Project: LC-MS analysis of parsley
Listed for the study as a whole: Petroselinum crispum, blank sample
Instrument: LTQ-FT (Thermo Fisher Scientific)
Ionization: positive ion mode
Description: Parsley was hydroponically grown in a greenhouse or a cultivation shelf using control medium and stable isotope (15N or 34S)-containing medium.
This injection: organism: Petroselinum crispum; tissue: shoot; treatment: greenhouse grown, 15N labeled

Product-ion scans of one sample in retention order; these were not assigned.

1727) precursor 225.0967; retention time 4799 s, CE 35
209.030 29
207.138 49
207.078 58
207.065 32
183.976 31
183.962 85
183.117 100
112.875 28
74.881 26
54.014 37

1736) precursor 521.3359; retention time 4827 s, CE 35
504.330 6
503.326 14
186.074 6
185.070 100

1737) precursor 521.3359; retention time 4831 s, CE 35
504.331 8
503.327 25
186.074 5
185.070 100
184.074 2

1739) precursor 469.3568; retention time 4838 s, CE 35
447.882 24
442.784 21
389.384 21
342.821 23
302.248 29
287.872 21
235.182 100
209.089 39
188.784 22
183.041 21

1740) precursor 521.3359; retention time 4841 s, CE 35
505.335 41
480.528 15
466.046 15
442.015 33
381.045 24
310.215 13
286.286 16
254.902 16
186.075 27
185.070 100

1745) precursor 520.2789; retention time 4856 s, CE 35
502.286 74
396.667 36
395.194 100
334.877 27
334.857 43
321.173 45
315.720 48
276.777 26
262.105 25
196.168 26

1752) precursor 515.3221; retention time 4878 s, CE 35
442.007 100
399.808 23
385.816 24
351.141 44
315.718 56
242.987 21
214.944 30
214.936 24
213.089 32
213.057 23

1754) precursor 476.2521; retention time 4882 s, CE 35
464.802 65
460.419 54
425.012 88
415.796 100
315.007 56
314.967 50
255.187 54
186.981 55
142.010 53
141.992 51

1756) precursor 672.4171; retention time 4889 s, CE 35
661.196 63
480.481 84
462.808 64
442.044 72
442.012 65
381.072 100
342.199 72
334.865 99
304.142 63
187.884 58

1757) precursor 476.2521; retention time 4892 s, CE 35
442.013 100
409.245 37
394.651 47
381.049 92
363.106 33
346.811 29
315.719 37
284.748 29
251.776 29
205.159 32

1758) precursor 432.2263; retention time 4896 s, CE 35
418.870 77
392.804 47
379.677 42
375.171 96
353.055 42
334.855 100
281.804 51
281.749 51
209.880 41
186.228 40

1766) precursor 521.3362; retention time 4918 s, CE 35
501.970 75
497.665 49
442.959 48
435.168 50
409.319 54
394.656 100
320.315 58
239.780 49
157.074 84
137.049 50

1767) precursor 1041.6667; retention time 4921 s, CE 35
736.668 41
722.751 21
625.435 100
535.355 32
526.194 88
516.747 17
503.327 98
460.690 18
442.001 28
381.037 26

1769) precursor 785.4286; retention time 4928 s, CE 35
623.375 100
622.381 2
605.365 12

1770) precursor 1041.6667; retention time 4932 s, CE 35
1002.460 46
789.278 68
778.447 42
761.351 43
684.603 45
613.885 48
526.180 50
502.281 73
442.016 100
334.860 61

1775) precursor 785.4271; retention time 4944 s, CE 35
624.379 9
623.375 100
606.368 1
605.365 9

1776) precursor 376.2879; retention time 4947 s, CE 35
312.668 74
307.350 78
306.967 81
247.088 45
240.236 82
226.217 100
203.973 40
162.861 54
93.029 53
91.024 42

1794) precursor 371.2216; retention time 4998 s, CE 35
290.812 88
273.736 52
251.155 86
251.027 52
239.812 61
239.730 49
157.820 100
128.880 47
117.996 54
110.045 53

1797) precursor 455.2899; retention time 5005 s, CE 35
442.024 2
438.282 26
437.279 53
394.243 2
393.240 5
334.868 2
314.276 36
313.273 100
292.196 3
291.193 24

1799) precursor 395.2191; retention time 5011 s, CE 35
334.878 33
315.743 27
312.164 17
311.162 91
276.275 18
273.185 13
253.259 16
245.151 100
243.135 20
238.124 14

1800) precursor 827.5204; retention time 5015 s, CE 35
736.697 97
650.157 52
629.934 82
581.581 85
552.362 53
502.300 90
390.385 78
358.717 58
334.867 100
330.995 51

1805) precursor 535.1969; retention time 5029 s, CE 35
502.315 70
493.235 37
442.037 100
439.784 31
334.879 78
329.150 29
315.741 45
300.059 27
263.121 38
237.782 27

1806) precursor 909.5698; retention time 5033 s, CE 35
891.898 37
736.702 100
526.242 51
517.805 30
481.779 37
460.453 30
442.025 83
428.720 28
315.734 49
260.805 28

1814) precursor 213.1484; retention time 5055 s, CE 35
181.122 100

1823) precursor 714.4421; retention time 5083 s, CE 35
649.397 57
526.167 60
517.351 83
502.306 100
462.027 61
461.924 52
449.939 48
435.325 57
423.790 49
215.134 46

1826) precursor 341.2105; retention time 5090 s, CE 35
323.288 12
323.240 100
309.167 14
254.181 11
247.242 33
243.137 33
209.265 14
201.865 13
201.859 12
154.954 11

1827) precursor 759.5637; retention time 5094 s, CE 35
693.999 42
668.545 40
647.710 42
562.562 56
522.152 47
382.068 54
334.876 100
323.305 40
307.090 57
227.896 40

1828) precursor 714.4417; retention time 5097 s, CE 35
644.014 35
552.430 33
506.512 33
502.303 100
441.891 32
409.501 32
360.378 42
334.874 77
295.275 36
230.229 66

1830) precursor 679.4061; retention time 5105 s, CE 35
618.936 50
613.597 46
581.709 52
552.628 58
516.821 85
473.710 66
460.445 78
315.736 100
251.156 49
227.999 61

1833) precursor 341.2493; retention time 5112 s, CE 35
323.240 100
285.185 23
271.169 13
257.153 20
247.242 27
245.154 13
243.138 25
231.138 12
217.122 23
151.075 12

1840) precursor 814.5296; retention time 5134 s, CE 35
693.909 39
684.734 40
674.675 42
674.066 43
612.210 42
526.015 39
381.057 100
338.938 38
334.867 48
315.732 84

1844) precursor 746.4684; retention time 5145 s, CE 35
736.691 71
677.176 44
664.179 37
594.648 42
592.576 38
552.481 45
526.185 100
381.050 58
334.851 60
310.339 36

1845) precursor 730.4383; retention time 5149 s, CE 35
706.552 85
624.219 58
581.274 67
559.906 57
461.090 57
395.251 56
381.060 67
334.871 100
310.912 54
240.164 54

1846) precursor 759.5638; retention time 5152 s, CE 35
699.154 72
613.902 100
526.248 95
460.529 70
432.176 65
371.960 72
368.664 71
350.201 72
316.395 65
299.818 62

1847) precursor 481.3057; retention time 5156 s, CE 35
474.982 9
464.299 37
463.298 18
381.046 12
380.945 6
340.293 100
339.289 35
315.720 7
184.958 10
169.975 7

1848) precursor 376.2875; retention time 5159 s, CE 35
296.283 75
296.263 63
237.864 100
202.940 88
202.145 99
202.131 63
185.838 64
136.160 67
136.156 69
136.004 80

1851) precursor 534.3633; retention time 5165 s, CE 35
455.735 63
334.870 66
315.721 100
311.865 58
299.789 42
269.123 45
218.255 38
211.083 45
203.780 41
163.909 43

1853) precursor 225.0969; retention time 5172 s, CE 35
210.089 100
183.962 45
183.117 43
181.802 14
149.151 19
141.868 13
97.888 13
75.046 13
71.914 13
60.008 16

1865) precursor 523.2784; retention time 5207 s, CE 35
505.271 3
381.053 1
337.274 100
334.865 1

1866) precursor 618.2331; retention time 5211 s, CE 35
576.859 43
496.837 40
496.723 46
496.546 50
381.070 100
290.919 59
260.313 44
240.240 79
229.100 47
199.093 41

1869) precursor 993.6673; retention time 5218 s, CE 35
850.007 6
849.615 3
736.668 13
601.434 29
511.356 9
502.278 8
497.338 100
460.424 5
334.855 6
315.722 6

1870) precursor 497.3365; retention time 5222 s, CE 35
480.449 83
382.806 34
381.059 43
381.030 39
361.780 40
351.242 35
334.857 100
208.929 53
190.780 35
147.921 36

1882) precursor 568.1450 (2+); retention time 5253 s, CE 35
797.137 50
796.138 37
534.116 29
533.618 42
433.102 100
432.605 17
399.071 85
398.572 19
365.039 53
331.007 49

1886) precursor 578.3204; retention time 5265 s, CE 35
471.245 100
469.265 22
309.119 39
281.106 15
265.093 48
253.093 19
237.080 70
221.066 34
209.066 18
177.040 31

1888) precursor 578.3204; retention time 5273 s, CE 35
471.245 100
469.265 22
353.145 13
325.132 14
309.119 31
265.093 26
253.093 13
237.080 33
221.066 23
177.040 16

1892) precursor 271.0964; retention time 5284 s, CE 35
203.034 100

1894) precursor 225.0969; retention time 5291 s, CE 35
207.064 27
197.133 38
183.962 100
176.793 30
169.100 45
167.141 22
136.181 25
110.076 23
99.115 27
76.897 23

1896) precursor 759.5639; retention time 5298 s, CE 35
736.681 100
526.325 35
519.848 32
502.293 56
492.687 31
425.016 39
381.052 57
334.898 36
334.857 51
315.727 53

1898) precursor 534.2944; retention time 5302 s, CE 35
427.218 100
425.240 19
385.172 8
325.131 9
309.119 12
297.119 10
281.106 12
265.093 6
237.080 16
209.066 13

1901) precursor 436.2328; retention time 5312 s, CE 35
432.757 39
381.066 100
356.428 37
353.071 31
263.116 52
236.730 31
191.921 41
186.166 33
170.018 37
145.192 32

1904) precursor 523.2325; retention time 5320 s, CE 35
507.201 18
425.445 27
409.291 36
388.124 19
381.065 30
381.039 35
337.361 19
337.274 100
187.921 22
185.070 34

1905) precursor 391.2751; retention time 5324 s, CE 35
381.056 12
373.254 17
335.200 19
334.864 11
334.851 11
295.207 13
279.159 80
261.149 26
196.175 11
149.023 100

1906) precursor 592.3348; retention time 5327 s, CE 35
581.651 7
552.512 4
526.257 5
485.261 100
480.451 4
401.061 3
381.088 3
381.049 3
363.778 3
334.862 3

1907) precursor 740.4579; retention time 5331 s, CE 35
736.684 100
694.984 38
613.943 38
587.494 33
502.278 43
495.962 37
495.780 30
480.477 34
334.852 49
221.959 30

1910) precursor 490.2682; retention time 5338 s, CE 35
455.230 5
413.185 4
383.192 100
381.213 11
381.048 3
369.158 2
341.146 5
334.863 3
325.131 3
253.092 4

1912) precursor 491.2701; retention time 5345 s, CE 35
473.243 3
455.232 8
413.184 4
383.192 100
381.213 11
369.158 3
341.145 3
325.132 3
281.106 2
253.092 3

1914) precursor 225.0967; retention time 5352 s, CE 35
207.138 37
207.065 39
188.180 36
183.962 100
183.117 50
181.050 19
179.108 24
179.046 20
150.975 33
116.912 28

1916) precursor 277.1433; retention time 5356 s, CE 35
238.295 19
235.170 100
195.101 77
128.861 22
104.093 22
78.891 20
75.018 23
75.017 19
73.880 19
73.875 18

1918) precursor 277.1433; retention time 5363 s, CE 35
274.714 24
256.998 23
256.883 27
235.169 100
224.256 22
139.069 23
124.840 22
88.979 24
71.972 21
71.009 29

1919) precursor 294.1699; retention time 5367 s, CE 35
249.206 100
247.779 26
235.926 35
178.130 26
173.913 26
137.146 33
122.939 26
107.987 25
107.982 26
74.002 27

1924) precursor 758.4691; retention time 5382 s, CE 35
736.656 100
628.298 31
613.890 66
595.412 34
533.274 35
526.207 43
502.273 47
465.209 65
461.324 37
315.706 32

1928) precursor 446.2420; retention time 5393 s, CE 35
443.948 21
443.866 21
402.461 24
402.417 22
339.167 100
334.856 39
300.112 23
256.108 28
214.763 23
134.008 26

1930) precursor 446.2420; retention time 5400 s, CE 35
439.924 60
394.225 44
385.671 45
381.067 98
340.167 100
339.168 84
334.874 67
313.311 64
301.007 40
130.996 41

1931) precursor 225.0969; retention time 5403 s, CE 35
223.226 21
215.925 18
215.911 19
207.139 33
207.102 28
207.080 20
202.887 18
196.937 18
183.962 100
139.970 22

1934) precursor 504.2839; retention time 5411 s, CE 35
502.304 10
467.841 7
432.767 6
397.208 100
394.677 8
381.049 6
380.877 6
337.902 5
334.878 7
184.075 6

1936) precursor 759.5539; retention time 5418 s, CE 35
649.862 38
415.216 37
381.049 100
380.368 43
380.191 43
290.879 37
286.043 40
252.816 36
249.115 39
249.104 35

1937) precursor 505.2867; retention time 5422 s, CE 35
489.765 11
460.429 14
445.272 100
441.864 6
398.211 30
397.208 24
387.166 7
244.102 6
244.092 7
214.130 7

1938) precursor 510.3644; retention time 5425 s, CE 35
480.434 85
442.003 70
425.074 54
409.271 54
381.062 100
372.259 70
370.422 59
334.853 70
221.923 55
175.851 64

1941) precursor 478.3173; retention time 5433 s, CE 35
409.284 66
388.952 45
387.220 50
381.055 100
378.161 45
368.344 49
368.314 63
334.864 84
297.244 70
200.246 52

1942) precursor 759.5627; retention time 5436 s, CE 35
736.695 100
716.611 28
549.801 39
539.379 30
449.006 41
411.669 27
315.735 51
263.194 26
263.112 43
221.015 40

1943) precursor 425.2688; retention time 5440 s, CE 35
409.822 49
399.782 49
334.855 67
315.718 100
308.229 54
308.215 50
276.257 69
212.767 62
180.227 49
146.835 48

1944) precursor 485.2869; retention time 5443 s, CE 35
439.076 40
381.041 91
353.418 47
345.126 55
315.719 100
292.242 44
211.056 42
173.101 41
173.085 40
170.950 70

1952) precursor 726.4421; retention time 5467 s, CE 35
641.388 50
630.718 62
607.977 51
502.295 100
442.051 53
425.020 73
408.179 50
315.730 94
276.264 68
261.103 49

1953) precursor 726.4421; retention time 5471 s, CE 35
680.873 61
615.164 55
581.566 83
565.494 80
442.238 60
425.023 100
394.658 55
381.039 78
334.859 99
276.254 73

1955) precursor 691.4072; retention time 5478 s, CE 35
650.127 18
529.355 100
511.341 39
502.317 50
480.679 18
480.456 27
392.716 23
222.229 18
198.022 18
198.006 17

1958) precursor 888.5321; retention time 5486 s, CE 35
736.719 83
671.842 41
502.317 100
394.680 49
381.072 31
334.879 71
271.151 39
268.109 30
268.092 30
251.160 45

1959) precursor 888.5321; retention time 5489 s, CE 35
755.893 34
736.711 100
574.133 29
450.044 28
449.311 36
425.028 51
384.995 30
356.703 34
334.872 92
315.737 60

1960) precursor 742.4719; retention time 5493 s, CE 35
736.684 100
720.852 31
502.288 49
475.324 33
460.443 33
425.018 41
408.429 32
334.862 73
315.727 49
199.816 28

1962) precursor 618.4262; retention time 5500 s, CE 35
582.410 95
502.299 100
486.681 55
486.318 45
480.418 59
468.743 49
402.958 44
386.314 46
351.913 61
334.867 90

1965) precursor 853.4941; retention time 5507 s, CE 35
850.030 82
736.690 100
649.830 28
532.316 27
502.045 30
480.434 35
439.448 24
439.264 26
334.871 46
328.321 43

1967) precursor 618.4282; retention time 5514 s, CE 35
600.608 43
600.439 46
533.213 42
515.106 49
502.301 80
425.025 47
409.256 42
401.950 43
334.868 100
242.132 40

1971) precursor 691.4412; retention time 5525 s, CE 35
613.905 69
592.111 35
581.647 100
529.387 79
480.496 52
450.391 47
399.908 44
334.886 52
299.975 37
221.830 30

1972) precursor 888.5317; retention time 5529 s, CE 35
850.030 97
736.714 93
502.307 100
480.485 52
442.006 41
439.989 37
410.664 38
381.061 46
334.872 61
315.738 46

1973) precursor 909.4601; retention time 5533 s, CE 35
649.647 44
636.638 44
552.732 46
526.279 61
442.009 53
388.299 49
381.057 100
366.070 50
286.063 55
283.054 44

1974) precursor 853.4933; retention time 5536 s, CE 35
789.316 84
736.702 100
628.270 54
617.399 35
617.294 35
507.121 54
502.299 81
394.660 43
333.834 40
235.986 35

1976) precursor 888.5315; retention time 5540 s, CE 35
872.840 31
867.866 43
867.015 33
850.025 71
789.317 100
614.015 43
609.390 45
554.551 32
534.580 33
334.871 84

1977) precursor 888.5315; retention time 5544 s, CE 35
850.054 88
847.598 29
789.323 54
736.713 100
460.451 48
425.028 48
381.068 51
380.940 32
361.394 33
325.707 29

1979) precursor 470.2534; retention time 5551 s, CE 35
403.009 30
395.297 61
381.070 100
377.957 35
367.854 34
367.735 27
345.321 26
345.239 31
315.745 67
294.323 26

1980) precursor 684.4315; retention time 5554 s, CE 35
613.988 55
612.088 44
595.765 51
537.133 45
513.569 77
502.310 100
422.265 61
381.072 88
298.675 57
230.098 51

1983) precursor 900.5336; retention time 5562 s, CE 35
789.324 75
779.274 25
737.139 27
736.702 100
504.722 42
504.660 27
469.249 28
430.879 33
381.063 79
334.874 54

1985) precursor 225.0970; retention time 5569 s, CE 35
207.102 37
207.078 22
183.967 29
183.961 100
183.117 56
157.207 20
144.836 29
129.165 20
117.115 24
67.979 26

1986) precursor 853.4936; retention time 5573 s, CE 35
850.052 61
771.875 43
736.668 100
536.237 40
526.190 72
480.440 42
334.883 39
334.860 64
315.737 49
259.063 39

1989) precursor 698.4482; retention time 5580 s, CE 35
612.250 61
537.816 62
537.568 62
493.982 57
480.478 100
480.277 58
476.418 57
415.204 64
381.329 61
381.067 73

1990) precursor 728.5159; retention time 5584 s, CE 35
675.462 52
618.891 29
552.546 53
447.780 34
381.057 100
262.038 32
254.178 30
238.209 33
235.122 39
203.070 40

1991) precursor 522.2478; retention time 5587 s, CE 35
476.361 28
476.184 28
413.689 27
381.054 100
379.876 50
333.797 35
315.728 80
302.142 29
247.759 53
168.878 29

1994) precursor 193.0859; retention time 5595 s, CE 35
161.060 100

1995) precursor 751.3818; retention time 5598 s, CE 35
736.706 3
649.857 1
589.334 100
588.339 4
577.629 1
571.324 14
552.535 4
514.310 1
425.030 2
394.671 1

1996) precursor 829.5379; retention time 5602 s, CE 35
797.496 59
789.314 46
736.691 100
681.646 26
650.122 21
634.933 26
516.954 26
412.489 22
381.055 59
293.209 20

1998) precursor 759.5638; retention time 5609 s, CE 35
736.710 100
606.645 26
601.287 24
552.535 80
552.398 27
512.451 26
502.305 55
381.064 51
315.739 58
276.278 29

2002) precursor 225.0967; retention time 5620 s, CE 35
207.138 17
207.103 26
183.962 100
183.117 51
177.959 16
86.087 17
75.946 18
68.903 21
65.916 16
58.989 16

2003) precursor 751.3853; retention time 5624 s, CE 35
736.669 9
590.338 44
589.333 100
552.497 27
502.276 12
443.884 12
334.852 22
288.006 11
260.108 10
256.751 9

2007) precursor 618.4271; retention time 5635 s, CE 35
591.837 63
552.527 100
425.020 77
394.661 92
357.955 43
342.361 43
313.305 49
249.760 45
189.034 58
177.920 50

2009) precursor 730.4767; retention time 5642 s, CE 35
677.425 44
577.801 43
553.138 45
533.383 100
526.145 48
502.282 70
415.152 50
352.306 44
334.864 64
315.362 46

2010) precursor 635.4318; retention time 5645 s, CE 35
605.074 60
552.527 96
526.244 100
480.488 86
334.873 76
290.819 52
248.014 48
231.891 71
224.759 51
172.011 54

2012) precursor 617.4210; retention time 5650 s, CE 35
599.412 100
581.408 15
552.680 13
552.529 48
484.792 11
431.295 37
396.960 13
334.870 33
170.020 11
163.937 14

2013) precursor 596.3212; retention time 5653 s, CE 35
570.008 100
483.590 71
480.260 69
474.096 88
474.000 83
453.109 70
452.841 73
414.355 72
238.280 84
238.249 82

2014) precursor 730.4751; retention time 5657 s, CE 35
675.087 34
674.456 30
619.481 52
581.598 71
552.540 100
526.152 34
480.490 56
460.443 55
334.868 53
307.366 36

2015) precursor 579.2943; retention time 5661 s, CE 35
553.186 25
552.532 100
527.410 23
526.316 21
502.301 51
338.278 23
298.714 25
275.253 20
269.961 29
163.007 43

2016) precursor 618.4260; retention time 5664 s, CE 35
581.850 47
552.554 100
552.514 77
523.214 66
502.293 56
452.966 68
381.075 61
334.863 49
242.242 67
171.106 44

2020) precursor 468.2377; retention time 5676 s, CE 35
450.424 100
433.192 60
292.137 59
276.332 68
276.275 74
276.239 60
266.087 67
266.054 62
256.764 78
240.249 84

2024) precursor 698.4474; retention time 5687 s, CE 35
664.416 11
646.405 49
645.402 6
552.521 3
502.362 100
501.358 32
484.351 5
409.279 3
381.053 3
334.866 4

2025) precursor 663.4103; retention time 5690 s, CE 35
613.485 51
552.514 97
511.373 45
501.683 44
501.356 100
491.789 47
471.718 46
453.078 44
442.003 36
299.362 37

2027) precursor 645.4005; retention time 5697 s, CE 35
627.376 85
570.037 44
480.541 48
454.697 45
454.501 44
452.148 52
394.670 49
334.870 100
293.003 44
170.143 51

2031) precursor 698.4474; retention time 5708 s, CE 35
690.644 96
676.820 30
672.278 27
670.212 26
660.962 31
614.038 28
552.519 100
389.089 44
326.765 31
315.728 46

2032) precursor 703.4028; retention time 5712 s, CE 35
541.354 1
492.266 3
491.262 100
453.210 18

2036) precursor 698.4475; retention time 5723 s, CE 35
587.650 52
572.026 27
552.542 100
502.312 63
462.315 25
371.313 27
292.842 29
276.278 28
252.144 27
237.186 29

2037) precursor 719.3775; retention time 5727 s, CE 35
665.956 4
613.461 4
566.935 6
552.528 9
533.632 5
508.242 15
507.236 100
469.184 17
334.865 7
315.732 6

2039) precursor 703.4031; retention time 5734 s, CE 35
552.548 1
541.353 1
492.266 23
491.262 100
454.214 3
453.210 18
334.880 1
